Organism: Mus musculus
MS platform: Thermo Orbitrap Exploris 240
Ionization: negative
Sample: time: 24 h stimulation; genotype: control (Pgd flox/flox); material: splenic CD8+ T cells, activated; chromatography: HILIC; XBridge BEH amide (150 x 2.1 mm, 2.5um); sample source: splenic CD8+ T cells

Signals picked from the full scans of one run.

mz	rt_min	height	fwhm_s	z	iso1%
92.928	7.82	2.5e5	6	-	-
94.925	7.82	1.1e5	17	-	-
115.021	7.82	9.6e4	17	-	-
119.947	7.82	7.2e4	21	-	-
173.829	7.82	6.4e4	6	-	-
231.028	7.82	5.1e4	43	-	-
198.892	7.82	4.8e4	6	-	-
200.889	7.82	3.4e4	13	-	-
136.863	7.85	1.3e5	19	-	-
159.023	7.87	1.2e5	32	-	-
197.852	7.87	5.8e4	17	-	-
195.855	7.87	3.6e4	21	-	-
352.104	7.90	1.3e5	19	-	-
226.083	7.90	3.9e4	19	-	-
204.913	7.92	4.7e4	23	-	-
204.971	7.92	4.3e4	15	-	-
294.904	7.92	4.0e4	18	-	-
83.025	7.92	3.4e4	17	-	-
188.939	7.94	1.0e5	26	-	-
228.932	7.94	7.7e4	20	-	-
165.022	7.94	4.2e4	22	-	-
180.926	7.97	6.6e4	23	-	-
117.056	7.97	4.6e4	24	-	-
246.898	7.97	4.6e4	23	-	-
89.941	7.97	3.9e4	25	-	-
89.021	7.99	3.4e5	6	-	-
121.051	7.99	9.7e4	21	-	-
116.973	7.99	7.0e4	21	-	-
328.152	7.99	6.8e4	11	-	-
102.957	7.99	6.5e4	16	-	-
187.031	7.99	4.6e4	22	-	-
74.962	7.99	4.6e4	28	-	-
293.176	7.99	3.5e4	37	-	-
89.013	8.01	6.7e4	12	-	-
89.035	8.01	5.6e4	9	-	-
251.059	8.04	1.3e5	41	-	-
243.968	8.04	7.9e4	28	-	-
146.983	8.04	5.9e4	22	-	-
186.050	8.04	4.7e4	20	-	-
225.024	8.04	4.0e4	18	-	-
223.017	8.04	3.8e4	23	-	-
132.868	8.06	6.9e5	26	-	-
167.056	8.06	1.2e5	18	-	-
212.835	8.06	8.9e4	46	-	-
159.066	8.06	5.7e4	28	-	-
283.068	8.06	4.7e4	10	-	-
187.047	8.08	4.6e5	14	-	-
218.072	8.08	3.6e5	16	-	-
223.798	8.08	2.9e5	41	-	-
221.801	8.08	2.6e5	39	-	-
225.796	8.08	1.6e5	39	-	-
155.874	8.08	7.6e4	63	-	-
431.042	8.08	6.3e4	19	-	-
227.794	8.08	5.2e4	24	-	-
275.058	8.08	5.0e4	18	-	-
279.851	8.08	4.1e4	19	-	-
223.046	8.08	3.5e4	10	-	-
91.004	8.10	5.1e5	26	-	-
187.037	8.10	3.4e5	3	-	-
134.866	8.10	1.8e5	30	-	-
179.056	8.10	1.6e5	21	-	-
84.991	8.10	6.6e4	36	-	-
263.059	8.10	5.9e4	18	-	-
308.111	8.10	5.9e4	4	-	-
479.048	8.10	5.9e4	7	-	-
147.066	8.10	5.5e4	30	-	-
201.053	8.10	4.4e4	15	-	-
266.890	8.10	3.5e4	11	-	-
227.692	8.11	4.8e5	9	-	-
177.957	8.11	2.2e5	18	-	-
136.863	8.11	1.5e5	10	-	-
273.066	8.11	1.3e5	17	-	-
277.854	8.11	7.8e4	20	-	-
186.040	8.11	6.8e4	19	-	-
98.025	8.11	5.7e4	22	-	-
211.082	8.11	4.6e4	16	-	-
158.979	8.11	3.6e4	20	-	-
162.042	8.11	3.5e4	17	-	-
202.079	8.13	6.0e5	26	-	-
298.990	8.13	1.5e5	17	-	-
214.833	8.13	7.9e4	48	-	-
395.065	8.13	7.0e4	15	-	-
287.036	8.13	5.8e4	15	-	-
389.056	8.13	4.0e4	19	-	-
140.986	8.15	9.0e4	52	-	-
374.086	8.15	7.3e4	16	-	-
275.856	8.15	7.3e4	24	-	-
287.990	8.15	7.2e4	20	-	-
211.009	8.15	6.9e4	18	-	-
190.955	8.15	5.8e4	24	-	-
86.025	8.15	5.0e4	19	-	-
234.049	8.15	5.0e4	15	-	-
353.096	8.15	4.5e4	15	-	-
154.933	8.15	3.6e4	22	-	-
270.976	8.17	2.3e5	25	-	-
115.021	8.17	1.9e5	14	-	-
180.041	8.17	1.3e5	7	-	-
192.998	8.17	1.3e5	16	-	-
409.060	8.17	1.1e5	15	-	-
129.017	8.17	1.0e5	43	-	-
222.012	8.17	9.9e4	20	-	-
223.009	8.17	8.5e4	18	-	-
230.138	8.17	8.5e4	10	-	-
441.071	8.17	8.4e4	15	-	-
269.979	8.17	7.9e4	19	-	-
114.025	8.17	6.5e4	14	-	-
217.012	8.17	6.4e4	18	-	-
460.019	8.17	6.4e4	11	-	-
191.038	8.17	5.2e4	16	-	-
453.025	8.17	4.5e4	15	-	-
203.086	8.17	4.2e4	29	-	-
309.043	8.17	4.1e4	15	-	-
399.058	8.17	4.0e4	20	-	-
371.046	8.17	3.9e4	10	-	-
87.009	8.18	5.7e5	36	-	-
331.033	8.18	1.8e5	16	-	-
235.045	8.18	1.7e5	15	-	-
176.002	8.18	1.1e5	18	-	-
307.124	8.18	1.0e5	9	-	-
423.122	8.18	8.8e4	8	-	-
129.031	8.18	7.5e4	8	-	-
423.060	8.18	5.8e4	8	-	-
235.119	8.18	5.4e4	51	-	-
218.982	8.18	5.4e4	13	-	-
76.779	8.18	4.1e4	11	-	-
925.740	8.18	3.8e4	25	-	-
71.014	8.20	3.1e5	30	-	-
293.034	8.20	3.0e5	14	-	-
379.096	8.20	1.9e5	9	1	25
273.125	8.20	1.7e5	14	-	-
179.955	8.20	1.1e5	19	-	-
307.121	8.20	9.2e4	10	-	-
174.956	8.20	8.8e4	15	-	-
313.023	8.20	7.7e4	10	-	-
202.041	8.20	6.6e4	24	-	-
725.194	8.20	6.2e4	10	-	-
341.035	8.20	4.4e4	27	-	-
329.094	8.20	4.0e4	27	-	-
157.872	8.20	3.6e4	16	-	-
373.083	8.22	4.1e5	16	-	-
355.072	8.22	2.5e5	17	1	19
88.040	8.22	2.4e5	3	-	-
157.012	8.22	2.0e5	28	-	-
458.021	8.22	1.5e5	11	1	28
129.019	8.22	1.1e5	7	-	-
163.018	8.22	1.0e5	8	-	-
201.088	8.22	1.0e5	8	-	-
142.051	8.22	8.1e4	7	-	-
127.897	8.22	8.0e4	67	-	-
188.093	8.22	7.9e4	5	-	-
463.115	8.22	5.7e4	15	-	-
707.183	8.22	5.6e4	10	-	-
190.950	8.22	5.1e4	18	-	-
330.037	8.22	4.1e4	17	-	-
123.902	8.23	5.9e5	62	-	-
229.135	8.23	4.9e5	11	-	-
685.201	8.23	3.6e5	43	1	43
263.094	8.23	1.7e5	12	-	-
115.021	8.23	1.5e5	6	-	-
190.072	8.23	1.1e5	7	-	-
287.058	8.23	9.9e4	7	-	-
703.212	8.23	7.4e4	11	-	-
118.005	8.23	6.8e4	235	-	-
324.037	8.23	6.7e4	5	-	-
217.108	8.23	6.1e4	10	-	-
146.908	8.23	4.5e4	42	-	-
502.047	8.23	4.4e4	13	-	-
76.779	8.23	4.4e4	4	-	-
130.051	8.25	5.6e5	7	-	-
243.081	8.25	1.7e5	18	-	-
155.010	8.25	1.7e5	12	-	-
315.125	8.25	1.4e5	7	-	-
570.213	8.25	8.7e4	6	-	-
116.035	8.25	5.0e4	8	-	-
89.941	8.25	4.7e4	17	-	-
133.051	8.25	3.8e4	8	-	-
369.067	8.25	3.4e4	15	-	-
103.040	8.27	6.2e5	7	-	-
316.121	8.27	5.7e5	6	1	17
201.058	8.27	3.3e5	7	-	-
165.077	8.27	1.1e5	4	-	-
552.202	8.27	7.0e4	8	-	-
188.972	8.27	6.4e4	17	-	-
172.994	8.27	5.5e4	16	-	-
217.034	8.27	4.5e4	11	-	-
262.098	8.27	3.4e4	11	-	-
200.061	8.29	8.9e4	6	-	-
146.082	8.29	5.0e4	9	-	-
592.195	8.29	3.5e4	6	-	-
88.041	8.30	6.4e5	10	-	-
254.080	8.30	4.6e5	11	1	12
127.001	8.30	3.1e5	5	-	-
136.863	8.30	1.8e5	12	-	-
286.091	8.30	8.0e4	8	-	-
240.085	8.30	6.6e4	11	-	-
445.199	8.30	6.4e4	8	-	-
219.101	8.30	5.9e4	10	-	-
111.020	8.30	5.4e4	15	-	-
435.197	8.30	5.0e4	10	-	-
276.062	8.30	4.8e4	12	-	-
